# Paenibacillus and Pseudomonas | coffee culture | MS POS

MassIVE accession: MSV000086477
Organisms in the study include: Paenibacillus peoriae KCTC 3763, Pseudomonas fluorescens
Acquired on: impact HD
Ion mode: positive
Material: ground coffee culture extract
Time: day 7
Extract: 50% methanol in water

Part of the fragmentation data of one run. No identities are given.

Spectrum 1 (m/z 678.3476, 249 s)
peak_mz: 678.3508,676.3851,676.3216,676.2731,675.4006,675.3243,675.2781,567.2686,566.2654,565.2625,496.2608,495.2537,468.2054,450.1930,422.1936,382.1644,229.1318,228.1469,217.1075,207.0864,191.0412,188.0409,183.1183,182.0866,180.1086,159.0575,120.0400,86.0488
relative abundance: 100,2,2,2,2,3,2,2,11,30,2,9,3,1,4,4,5,2,2,3,3,2,2,1,3,1,2,3

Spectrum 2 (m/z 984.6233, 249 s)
peak_mz: 984.6228,982.6036,982.5382,982.4746,981.6038,981.5259,980.6005,921.5350,920.5343,678.3525,671.4184,612.3173,572.3448,570.3292,548.3092,527.2844,489.3051,416.1880,393.2383,390.2286,344.1502,320.1451,293.1678,269.1399,229.1315,211.1171,156.0421,86.0483
relative abundance: 100,4,4,5,7,6,6,3,5,7,7,4,11,5,3,4,6,3,4,4,8,4,3,5,9,3,3,4

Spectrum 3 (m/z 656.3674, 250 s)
peak_mz: 654.3405,654.2761,428.2126,282.1352,281.1303,230.1340,229.1307,184.0780,183.1188,70.0128
relative abundance: 4,4,5,8,46,14,100,8,9,15

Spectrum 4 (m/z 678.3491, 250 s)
peak_mz: 678.3511,676.3751,676.3172,676.2467,675.3727,675.3349,675.2843,566.2653,565.2602,495.2526,468.2042,422.1971,382.1641,307.1470,282.1647,245.1021,229.1296,228.1469,211.1188,207.0859,191.0427,188.0414,183.1192,180.1069,180.0700,120.0390,86.0484,70.0125
relative abundance: 100,6,4,4,6,6,3,9,23,8,3,6,5,4,4,3,12,3,4,6,5,4,3,3,3,5,7,4

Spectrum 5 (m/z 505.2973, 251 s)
peak_mz: 503.2652,503.2126,503.1724,502.2202,502.1859,395.2209,350.2134,349.2088,275.1192,264.1132,263.1208,249.1375,236.1155,235.1209,219.1240,216.0968,208.1203,195.0586,180.0686,179.0583,178.0555,151.0605,150.0559,136.0383,132.0417,122.0574,120.0402,86.0481
relative abundance: 9,7,8,7,5,7,5,58,17,12,5,7,44,6,22,5,8,24,6,7,65,10,100,10,13,6,5,10

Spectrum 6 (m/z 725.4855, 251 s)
peak_mz: 723.3745,723.2622,722.4543,722.3813,722.3170,553.3973,485.2873,483.2781,441.3109,440.3067,396.2391,378.2222,328.2157,327.2134,315.1823,297.1664,282.1627,281.1305,214.1176,211.1202,199.1556,195.0617,186.1186,183.1193,177.0240,173.0598,120.0394,86.0484
relative abundance: 19,6,7,13,10,8,6,7,10,48,5,12,19,100,6,6,6,6,13,7,5,6,9,12,11,21,13,39

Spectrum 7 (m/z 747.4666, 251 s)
peak_mz: 747.4667,745.3956,745.3065,744.4031,744.3524,744.3012,485.2864,473.2646,414.2528,399.2094,386.1941,378.2251,352.2103,315.1236,310.1648,282.1607,247.1217,245.1017,239.1153,229.1301,228.1467,211.1159,183.1184,177.0234,157.0986,136.0380,120.0399,86.0492
relative abundance: 100,11,10,9,5,5,3,3,4,5,3,5,5,3,4,6,4,3,10,9,6,4,9,3,4,4,6,12

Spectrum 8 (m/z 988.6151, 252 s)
peak_mz: 988.6171,986.6260,986.5188,985.6238,985.5380,984.6238,876.5310,875.5259,836.5446,723.4518,671.4105,635.4094,634.4071,573.3433,572.3445,553.3422,535.3308,481.3326,452.2878,451.2829,411.2517,393.2372,353.2127,342.2250,320.1464,310.1940,211.1181,86.0487
relative abundance: 100,6,2,8,2,5,1,2,1,2,1,1,2,1,2,1,1,1,1,2,1,2,2,1,1,2,2,1

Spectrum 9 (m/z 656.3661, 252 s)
peak_mz: 654.2947,654.2443,653.2960,428.2093,305.1702,282.1341,281.1308,253.1328,249.1745,245.1031,230.1334,229.1305,195.0587,184.0771,183.1187,86.0475,70.0123
relative abundance: 6,4,4,4,6,8,44,3,7,3,11,100,5,4,6,5,13

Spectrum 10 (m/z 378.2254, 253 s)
peak_mz: 378.2243,376.2119,376.1729,376.1421,376.1164,362.1544,334.1269,334.0970,299.0968,296.1108,292.0942,290.1343,244.0728,241.0769,233.1407,220.1096,198.0614,195.0577,185.0684,172.0448,166.0535,160.0433,150.0210,149.0238,137.0203,134.0257,120.0403,80.9855
relative abundance: 100,16,14,23,14,12,19,12,10,10,11,10,10,17,16,10,12,17,11,10,12,16,11,12,11,17,28,17

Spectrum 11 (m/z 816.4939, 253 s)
peak_mz: 816.4879,814.4870,814.4316,813.4383,705.4177,685.3940,576.3749,573.3005,572.3065,503.2504,502.2539,501.2654,495.3107,478.3045,477.3042,474.2645,473.2705,394.2603,339.1815,338.1925,320.1458,295.1816,269.1626,235.0849,182.0884,136.0381,120.0401,86.0477
relative abundance: 18,11,18,15,13,10,20,28,52,9,30,52,12,9,21,9,34,16,12,31,9,25,11,9,14,100,8,18

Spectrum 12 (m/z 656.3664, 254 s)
peak_mz: 654.3456,654.2621,653.3123,428.2090,282.1335,281.1301,249.1369,230.1353,229.1307,195.0587,183.1176,163.0052,86.0491,80.9839,70.0137
relative abundance: 9,4,7,4,5,40,4,10,100,5,4,4,9,4,11

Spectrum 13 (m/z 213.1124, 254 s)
peak_mz: 213.1131,211.0607,198.0590,197.0792,197.0445,194.0516,193.0497,188.0784,185.0484,184.0456,183.0616,174.0601,171.0557,170.0516,169.0452,168.0372,167.0375,156.0427,155.0301,154.0310,145.0404,144.0430,138.0918,135.0492,123.0477,122.0436,121.0347,117.0184
relative abundance: 29,11,7,4,6,3,8,4,6,4,4,5,5,14,15,6,5,4,7,4,5,4,3,5,4,100,15,4

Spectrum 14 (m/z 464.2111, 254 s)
peak_mz: 464.2118,462.2895,462.1871,439.2149,351.2128,349.1988,255.1271,246.1266,232.1118,221.1026,193.1052,190.0582,188.0605,187.0573,182.0501,165.0238,136.0377,118.0252
relative abundance: 33,5,4,6,6,4,12,6,4,8,8,4,14,100,5,4,9,4

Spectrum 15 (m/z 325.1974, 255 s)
peak_mz: 323.1281,308.1086,298.2015,297.1998,295.1822,284.0943,280.1126,267.0784,255.0827,254.0987,252.0759,251.1890,244.0716,242.0588,240.0795,236.0859,227.0526,202.0596,187.0584,175.0453,139.0938,138.0907,137.0225,136.0728,96.0362,95.0041,82.0151,80.9833
relative abundance: 6,9,10,59,10,5,6,6,7,5,6,28,5,6,8,6,6,7,6,5,23,100,6,9,10,8,19,10

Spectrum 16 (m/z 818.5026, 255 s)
peak_mz: 818.5073,816.4941,816.4367,816.3821,816.2903,815.4376,815.3182,705.4211,573.3020,572.3052,503.2606,502.2527,501.2680,474.2592,473.2711,339.1791,338.1906,306.1277,245.1672,235.0863,229.1291,207.0846,183.1197,157.0989,137.0417,136.0386,86.0487,80.9842
relative abundance: 100,7,9,5,3,10,4,7,7,10,3,13,10,3,6,6,9,3,4,4,6,4,3,3,4,22,9,3

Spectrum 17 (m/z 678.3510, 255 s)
peak_mz: 678.3505,676.3909,676.3504,676.2998,675.2823,566.2672,565.2620,495.2512,353.2083,337.1417,320.1805,305.1313,277.1384,245.1105,230.1317,229.1306,226.0930,217.1095,211.1186,207.0870,195.0589,183.1198,182.0876,180.0727,162.0598,136.0355,120.0385,86.0481
relative abundance: 100,30,28,33,28,15,40,17,14,13,11,11,12,11,11,81,11,16,14,14,31,22,18,10,12,12,23,52

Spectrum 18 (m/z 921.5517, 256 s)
peak_mz: 921.5532,919.5112,918.4990,918.3693,775.4872,774.4792,590.3464,521.2784,520.2682,509.2875,468.3173,467.3193,408.2379,355.2301,354.2279,342.2257,321.1499,320.1429,309.1636,281.1659,267.1895,245.1056,241.1299,229.1316,226.0955,136.0367,86.0487,80.9844
relative abundance: 100,8,6,2,2,7,1,1,2,1,4,3,1,2,5,2,1,3,2,1,2,1,1,1,1,2,3,1

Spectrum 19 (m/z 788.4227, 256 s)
peak_mz: 788.4224,786.4018,786.3287,786.2739,785.4813,785.4257,785.3783,785.2884,718.3832,717.3773,505.3367,483.2828,476.2713,392.2435,369.2114,368.2048,354.2291,282.1649,279.1540,277.1360,229.1293,211.1185,208.0687,195.0608,183.1202,136.0384,120.0398,86.0485
relative abundance: 100,6,4,3,4,5,4,3,5,8,3,2,4,4,3,2,2,2,3,2,3,3,2,4,5,2,4,7

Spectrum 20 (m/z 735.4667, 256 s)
peak_mz: 735.4670,733.4514,733.3445,733.2896,733.2368,732.3818,732.3214,717.4623,623.3839,622.3836,621.3636,620.3655,509.2933,359.1497,324.1737,229.1306,228.1448,211.1190,183.1197,120.0405,86.0482
relative abundance: 100,74,11,3,2,5,4,2,6,13,3,9,3,4,4,14,4,3,3,4,4

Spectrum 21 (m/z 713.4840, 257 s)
peak_mz: 711.3798,711.3087,710.4030,470.3025,469.2975,467.2777,398.2556,397.2445,396.2405,380.2431,299.1792,298.1676,297.1630,282.1645,281.1696,273.1429,272.1402,254.1272,245.1628,201.0958,198.1203,186.1193,185.0996,183.0822,173.0984,171.0800,120.0402,86.0485
relative abundance: 15,16,16,14,86,31,73,18,59,60,53,15,100,14,33,14,52,18,21,25,40,19,18,23,17,14,15,24

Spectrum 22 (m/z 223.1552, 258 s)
peak_mz: 223.1554,181.1025,180.0953,167.0842,154.0710,153.0674,138.0415,137.0343,135.0535,124.0225,123.0130,112.0158,111.0130,110.0047,95.0155,83.0110
relative abundance: 34,17,17,5,9,79,27,3,4,8,4,6,100,12,4,13

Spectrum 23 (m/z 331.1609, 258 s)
peak_mz: 329.1723,329.1107,312.1379,246.0887,233.1083,229.0787,219.0849,190.0599,182.1081,181.1034,174.0605,165.0723,161.0655,153.0617,152.0601,151.0460,149.0585,149.0247,145.0405,137.0337,133.0249,126.9994,112.0694,107.0432,105.0249,97.0313,95.0032,85.0178
relative abundance: 20,7,7,6,6,6,8,6,8,100,6,8,7,7,28,6,8,13,6,8,5,44,8,6,7,5,8,12

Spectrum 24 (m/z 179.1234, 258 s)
peak_mz: 179.1237,177.0724,164.1014,163.0887,162.0566,160.0459,151.0453,147.0322,137.0692,137.0324,136.0636,135.0551,134.9560,134.0464,134.0213,133.0168,131.0348,123.0509,122.0434,121.0358,120.0424,116.9445,111.0117,108.0273,107.0183,98.9298,94.0170,93.0100
relative abundance: 63,6,6,8,11,9,5,8,10,11,15,13,10,8,9,8,6,100,80,44,10,17,10,10,14,7,13,6

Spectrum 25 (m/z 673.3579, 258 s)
peak_mz: 673.3588,671.3339,671.2505,670.3250,670.2827,443.2314,442.2256,371.1573,353.2083,333.1663,316.1140,301.1328,295.1450,281.1301,268.1537,267.1499,195.0609,183.1188,182.0514,156.0681,154.0520,136.0381,132.0621,124.0001,120.0388,86.0483,80.9823,72.0278
relative abundance: 100,6,3,9,3,2,4,14,2,2,2,2,6,2,2,4,6,3,3,3,2,2,2,2,5,8,2,2

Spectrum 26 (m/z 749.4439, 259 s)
peak_mz: 749.4473,747.4619,747.3668,747.2917,746.4106,746.3517,746.2857,637.3643,636.3557,465.2995,437.2641,420.2375,411.2618,353.2092,352.2109,336.1814,324.2159,239.1156,235.1200,229.1322,211.1193,195.0581,183.1187,173.0591,120.0397,95.9975,86.0484,80.9838
relative abundance: 100,14,9,6,6,6,4,6,16,10,5,4,5,5,25,6,12,4,41,6,4,5,6,7,6,9,8,4

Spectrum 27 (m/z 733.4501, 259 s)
peak_mz: 733.4512,731.4832,731.3839,731.3104,730.4857,730.4262,730.3969,730.3204,622.3749,621.3680,620.3633,574.3572,507.2677,469.2973,398.2522,359.1486,335.2003,303.1513,299.1751,298.1676,297.1639,281.1684,229.1302,195.0600,183.1192,163.0061,120.0404,86.0484
relative abundance: 100,4,3,2,6,3,3,2,2,4,18,2,3,2,2,2,4,2,2,2,2,3,4,3,3,2,4,2

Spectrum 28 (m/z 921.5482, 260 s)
peak_mz: 921.5508,919.5110,918.5158,775.4868,774.4774,679.4033,607.3129,606.4632,590.3519,509.2900,493.3682,491.2820,468.3176,467.3134,408.2391,355.2278,354.2268,325.1671,321.1480,320.1460,309.1653,268.1923,267.1863,223.1939,211.1922,211.1167,136.0375,86.0482
relative abundance: 100,4,5,2,4,2,4,3,2,3,4,3,4,2,3,3,3,2,2,6,3,3,18,3,4,2,2,3

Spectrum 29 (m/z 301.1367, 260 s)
peak_mz: 301.1372,299.1573,299.1238,281.1188,257.0771,244.0796,243.0984,241.1147,216.0744,214.0647,213.0705,206.0926,203.0817,188.0589,187.0572,186.0583,175.0450,150.0533,148.0391,144.0454,118.0241,95.0017,91.0070
relative abundance: 20,3,4,4,3,3,4,3,3,6,3,4,3,9,100,5,5,3,3,3,22,5,8

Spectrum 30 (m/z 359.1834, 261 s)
peak_mz: 357.1413,332.1903,331.1866,285.1789,172.0814,139.0936,138.0903,121.0608,96.0348,82.0155
relative abundance: 3,11,60,15,5,10,100,6,4,5
